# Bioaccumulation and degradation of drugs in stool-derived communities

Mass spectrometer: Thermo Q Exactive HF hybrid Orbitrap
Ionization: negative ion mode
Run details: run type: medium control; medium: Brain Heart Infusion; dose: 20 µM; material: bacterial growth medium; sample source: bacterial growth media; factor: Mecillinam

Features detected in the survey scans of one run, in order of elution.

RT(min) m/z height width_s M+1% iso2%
1.60 383.144 2.2e5 5 - -
1.60 80.964 1.7e5 10 - -
1.60 522.176 1.5e5 3 - -
1.60 183.077 1.5e5 4 - -
1.60 278.100 1.5e5 12 - -
1.60 142.995 1.4e5 3 - -
1.60 129.019 8.2e5 7 - -
1.60 393.134 7.7e5 4 17 -
1.60 254.089 7.6e5 4 - -
1.60 243.124 6.9e5 6 - -
1.60 440.166 3.6e5 12 - -
1.60 127.000 3.1e5 9 - -
1.60 478.186 2.7e5 4 - -
1.60 174.022 1.9e5 5 - -
1.60 292.996 1.7e5 3 - -
1.60 198.132 1.5e5 5 - -
1.60 161.064 1.4e5 3 - -
1.60 363.028 1.4e5 5 - -
1.60 315.028 1.4e5 27 - -
1.60 249.019 1.4e5 5 - -
1.61 128.034 1.6e6 8 - -
1.61 242.116 5.7e5 5 - -
1.61 133.022 5.4e5 6 - -
1.61 285.055 5.1e5 6 22 -
1.61 222.063 4.2e5 4 - -
1.61 347.146 2.1e5 4 - -
1.61 410.134 2.0e5 5 - -
1.61 253.010 1.5e5 2 - -
1.61 91.004 1.4e5 2 - -
1.62 277.096 9.5e5 9 - -
1.62 177.022 8.9e5 9 - -
1.62 82.953 7.6e5 10 - -
1.62 325.081 7.5e5 7 15 32
1.62 469.230 7.2e5 5 25 -
1.62 60.279 6.6e5 6 - -
1.62 268.105 5.0e5 5 - -
1.62 180.052 4.1e5 5 - -
1.62 372.160 3.8e5 5 - -
1.62 374.172 2.6e5 8 - -
1.62 457.230 2.1e5 4 - -
1.62 616.299 1.6e5 3 - -
1.62 653.353 1.6e5 4 - -
1.62 145.031 1.5e5 6 - -
1.62 197.129 1.4e6 6 - -
1.62 60.280 7.7e5 5 - -
1.62 387.050 4.8e5 5 - -
1.62 376.173 4.6e5 3 - -
1.62 341.044 3.5e5 6 - -
1.62 107.035 3.2e5 5 - -
1.62 402.188 2.9e5 3 - -
1.62 243.044 2.7e5 5 - -
1.62 614.287 2.5e5 3 - -
1.62 313.131 2.5e5 5 - -
1.62 359.136 1.9e5 4 - -
1.62 779.292 1.8e5 4 - -
1.62 133.611 1.6e5 3 - -
1.62 267.010 1.6e5 14 - -
1.62 419.149 1.6e5 5 - -
1.62 120.814 1.5e5 4 - -
1.62 240.071 1.5e5 6 - -
1.62 139.006 1.5e5 7 - -
1.62 134.483 1.4e5 5 - -
1.63 94.994 6.3e5 13 - -
1.63 505.229 3.7e5 6 33 -
1.63 170.023 3.4e5 5 - -
1.63 197.042 3.3e5 5 - -
1.63 527.182 1.8e5 5 - -
1.63 120.811 1.7e5 4 - -
1.63 172.020 1.6e5 4 - -
1.63 583.171 1.3e5 3 - -
1.63 238.072 1.3e5 3 - -
1.64 358.162 2.8e5 3 - -
1.64 382.048 1.4e5 4 - -
1.64 167.055 3.4e5 4 - -
1.64 309.107 2.9e5 6 - -
1.64 395.076 2.2e5 4 - -
1.64 288.109 1.7e5 9 - -
1.65 220.098 4.5e5 4 - -
1.65 140.034 4.0e5 7 - -
1.65 471.173 2.7e5 4 - -
1.65 224.005 1.8e5 8 - -
1.65 217.065 1.4e5 7 - -
1.66 208.061 4.7e5 8 - -
1.66 273.109 3.1e5 9 - -
1.66 299.034 3.1e5 5 - -
1.66 413.183 2.5e5 4 - -
1.66 237.007 2.3e5 5 - -
1.66 100.003 1.9e5 10 - -
1.66 416.131 1.6e5 5 - -
1.66 317.006 1.6e5 10 - -
1.66 121.299 1.4e5 3 - -
1.67 110.024 7.9e5 5 - -
1.67 200.056 7.5e5 5 - -
1.67 60.765 5.6e5 5 - -
1.67 135.011 3.4e5 5 - -
1.67 518.226 3.0e5 4 - -
1.67 421.093 2.5e5 5 - -
1.67 373.089 2.3e5 3 - -
1.67 534.294 2.0e5 8 - -
1.67 252.088 2.0e5 14 - -
1.67 383.990 1.9e5 4 - -
1.67 121.297 1.7e5 4 - -
1.67 269.059 1.6e5 3 - -
1.67 153.030 1.5e5 4 - -
1.67 285.019 1.5e5 3 - -
1.67 190.017 1.4e5 15 - -
1.67 468.075 1.3e5 2 - -
1.67 333.094 8.6e5 4 - -
1.67 495.118 8.0e5 4 32 -
1.67 452.131 5.7e5 4 19 -
1.67 459.174 3.4e5 3 - -
1.67 494.122 2.8e5 3 - -
1.68 327.024 1.4e6 5 12 32
1.68 342.987 1.3e6 4 8 -
1.68 72.268 4.8e5 4 - -
1.68 72.266 4.5e5 4 - -
1.68 405.115 4.4e5 4 - -
1.68 379.082 3.6e5 3 - -
1.68 381.061 3.0e5 4 - -
1.68 570.242 2.6e5 4 - -
1.68 361.089 2.1e5 4 - -
1.68 542.226 1.9e5 4 - -
1.68 453.082 1.8e5 4 - -
1.68 517.215 1.5e5 3 - -
1.68 184.958 1.4e5 4 - -
1.68 66.143 1.4e5 3 - -
1.69 60.766 7.2e5 4 - -
1.69 152.035 3.3e5 4 - -
1.69 311.050 3.1e5 4 - -
1.69 404.131 2.7e5 4 - -
1.69 391.136 2.1e5 4 - -
1.69 344.073 1.9e5 4 - -
1.69 403.077 1.8e5 2 - -
1.69 400.135 1.4e5 4 - -
1.69 236.999 1.3e5 10 - -
1.69 347.073 9.7e5 4 - -
1.69 448.157 8.0e5 4 29 -
1.69 339.065 6.4e5 5 - -
1.69 262.039 5.1e5 5 - -
1.69 244.059 4.6e5 4 - -
1.69 385.089 4.2e5 4 - -
1.69 388.993 3.9e5 4 - -
1.69 389.062 3.4e5 3 - -
1.69 487.132 2.7e5 3 - -
1.69 489.184 2.6e5 4 - -
1.69 244.130 2.2e5 6 - -
1.69 461.135 2.2e5 3 - -
1.69 375.116 1.9e5 2 - -
1.69 205.091 1.8e5 6 - -
1.69 175.061 1.8e5 5 - -
1.69 89.263 1.4e5 3 - -
1.70 379.101 9.2e5 3 17 -
1.70 518.145 5.8e5 3 28 -
1.70 136.027 5.6e5 4 - -
1.70 118.040 4.3e5 5 - -
1.70 451.066 4.2e5 4 - -
1.70 92.024 3.6e5 5 - -
1.70 103.003 3.2e5 7 - -
1.70 358.198 2.7e5 5 - -
1.70 234.956 2.5e5 4 - -
1.70 181.036 2.4e5 3 - -
1.70 371.071 2.4e5 4 - -
1.70 341.039 2.3e5 3 - -
1.70 232.931 1.6e5 10 - -
1.70 313.032 1.6e5 4 - -
1.70 504.184 1.5e5 5 - -
1.71 245.114 3.9e5 6 - -
1.71 572.258 2.1e5 3 - -
1.71 472.103 1.9e5 4 - -
1.71 360.998 1.5e5 5 - -
1.71 173.925 1.5e5 6 - -
1.71 152.996 1.4e5 31 - -
1.71 313.012 1.3e5 3 - -
1.71 68.588 1.3e5 2 - -
1.72 263.071 7.2e5 5 - -
1.72 435.119 7.1e5 3 - -
1.72 244.082 6.9e5 8 - -
1.72 322.104 6.3e5 4 - -
1.72 335.111 4.0e5 3 - -
1.72 141.019 3.6e5 8 - -
1.72 503.200 3.4e5 4 - -
1.72 490.194 2.8e5 4 - -
1.72 349.127 2.6e5 3 - -
1.72 204.981 2.2e5 4 - -
1.72 507.140 2.0e5 3 - -
1.72 328.152 1.7e5 9 - -
1.72 220.065 1.5e5 6 - -
1.72 228.051 1.5e5 3 - -
1.72 291.083 1.4e5 3 - -
1.72 402.114 1.3e5 3 - -
1.72 508.216 1.5e6 5 24 -
1.72 567.196 6.4e5 3 - -
1.72 476.178 6.2e5 3 - -
1.72 260.114 5.5e5 4 - -
1.72 383.132 5.4e5 5 - -
1.72 167.082 5.4e5 4 - -
1.72 347.111 3.1e5 3 - -
1.72 370.100 2.9e5 4 - -
1.72 386.132 2.8e5 7 - -
1.72 84.950 2.8e5 7 - -
